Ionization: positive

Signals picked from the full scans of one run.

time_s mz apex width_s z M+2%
322 154.997 1.3e1 5 - -
323 112.017 2.5e1 6 - -
324 835.260 6.0e1 4 - -
325 158.003 2.9e1 3 - -
326 347.072 2.0e1 3 - -
326 115.968 1.9e1 7 - -
326 112.960 1.2e1 5 - -
326 128.954 5.5e1 5 - -
326 102.017 1.3e1 6 - -
327 684.183 1.7e1 3 - -
327 775.205 3.4e1 4 - -
328 154.990 1.5e1 5 - -
328 771.221 3.0e1 3 - -
328 111.984 1.8e1 7 - -
331 100.512 1.5e1 3 - -
331 772.207 3.2e1 4 - -
332 963.264 3.9e1 4 - -
332 186.954 3.5e1 16 - -
332 339.086 1.2e1 3 - -
333 285.172 5.7e1 3 - -
333 514.142 1.7e1 3 - -
333 130.008 1.3e1 10 - -
334 835.254 5.7e1 3 - -
335 715.180 6.6e1 3 - -
335 111.983 2.0e1 7 - -
338 741.213 2.1e1 4 - -
338 110.019 2.2e1 8 - -
338 112.960 1.2e1 4 - -
339 772.233 1.1e1 6 - -
339 563.274 2.1e1 5 - -
340 599.298 4.1e1 5 - -
340 102.091 1.3e1 4 - -
341 177.057 1.4e1 4 - -
341 141.961 5.1e1 3 - -
341 169.976 1.2e1 4 - -
342 767.274 1.3e1 4 - -
342 659.163 4.5e1 3 - -
342 405.121 4.1e1 3 - -
342 115.964 1.5e1 15 - -
343 741.193 4.2e1 4 - -
